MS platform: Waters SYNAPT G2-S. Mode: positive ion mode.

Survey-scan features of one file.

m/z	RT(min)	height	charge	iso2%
286.044	20.88	1.8e2	-	-
383.998	20.88	1.7e2	-	-
174.089	20.88	1.3e2	-	-
423.194	20.89	1.7e2	-	-
355.070	20.91	2.0e2	-	-
200.988	20.91	1.9e2	-	-
148.087	20.91	1.6e2	-	-
158.996	20.91	1.6e2	-	-
149.081	20.91	1.4e2	-	-
464.998	20.91	1.3e2	-	-
359.239	20.93	2.4e2	-	-
258.996	20.93	1.8e2	-	-
308.013	20.93	1.4e2	-	-
832.247	20.94	3.8e2	-	-
711.201	20.94	3.5e2	-	-
611.184	20.94	3.3e2	-	-
835.233	20.94	3.2e2	-	-
388.396	20.94	2.6e2	-	-
753.230	20.94	2.0e2	-	-
761.207	20.94	1.6e2	-	-
103.005	20.94	1.5e2	-	-
487.501	20.96	3.6e2	-	-
663.448	20.99	2.3e2	-	-
413.264	20.99	2.0e2	-	-
230.248	20.99	1.9e2	-	-
496.954	20.99	1.8e2	-	-
779.151	20.99	1.4e2	-	-
241.271	21.01	2.1e2	-	-
376.357	21.01	1.9e2	-	-
280.093	21.01	1.3e2	-	-
344.982	21.01	1.3e2	-	-
693.175	21.02	4.0e2	-	-
760.204	21.04	2.8e2	-	-
323.990	21.04	2.4e2	-	-
536.163	21.04	2.0e2	-	-
480.974	21.04	1.7e2	-	-
752.244	21.04	1.6e2	-	-
382.997	21.06	4.2e2	-	-
801.244	21.06	3.8e2	-	-
226.180	21.06	3.6e2	-	-
715.164	21.06	1.4e2	-	-
213.116	21.06	1.2e2	-	-
327.075	21.06	1.2e2	-	-
324.989	21.08	1.6e2	-	-
230.245	21.08	1.5e2	-	-
280.980	21.08	1.4e2	-	-
460.474	21.09	2.0e2	-	-
309.010	21.09	1.6e2	-	-
194.154	21.11	4.4e2	-	-
799.244	21.11	4.3e2	-	-
685.188	21.11	2.7e2	-	-
145.028	21.11	2.6e2	-	-
761.226	21.11	1.9e2	-	-
836.241	21.11	1.4e2	-	-
310.199	21.11	1.4e2	-	-
359.238	21.13	2.7e2	-	-
516.539	21.13	1.7e2	-	-
550.631	21.13	1.7e2	-	-
244.980	21.13	1.3e2	-	-
658.509	21.13	1.2e2	-	-
283.172	21.13	1.2e2	-	-
436.940	21.14	1.7e2	-	-
681.493	21.14	1.6e2	-	-
280.096	21.18	2.4e2	-	-
760.227	21.20	4.1e2	-	-
835.246	21.20	1.9e2	-	-
612.183	21.21	3.3e2	-	-
258.278	21.21	2.5e2	-	-
104.992	21.23	4.3e2	-	-
273.165	21.23	2.4e2	-	-
694.181	21.23	2.1e2	-	-
181.169	21.23	2.1e2	-	-
399.247	21.23	1.9e2	-	-
129.102	21.26	2.2e2	-	-
834.218	21.26	1.5e2	-	-
688.193	21.26	1.3e2	-	-
286.043	21.26	1.3e2	-	-
224.024	21.26	1.2e2	-	-
323.988	21.28	2.0e2	-	-
143.019	21.28	1.8e2	-	-
262.984	21.28	1.6e2	-	-
326.377	21.29	3.3e2	-	-
213.112	21.29	3.0e2	-	-
348.324	21.29	2.0e2	-	-
240.231	21.29	1.5e2	-	-
125.071	21.29	1.3e2	-	-
336.192	21.29	1.3e2	-	-
659.976	21.29	1.2e2	-	-
526.427	21.31	2.0e2	-	-
271.166	21.31	1.8e2	-	-
496.955	21.31	1.7e2	-	-
173.078	21.31	1.6e2	-	-
688.206	21.31	1.5e2	-	-
100.972	21.31	1.4e2	-	-
269.303	21.31	1.3e2	-	-
101.019	21.31	1.2e2	-	-
149.023	21.33	2.5e2	-	-
551.632	21.33	2.0e2	-	-
200.989	21.33	1.4e2	-	-
180.978	21.34	2.1e2	-	-
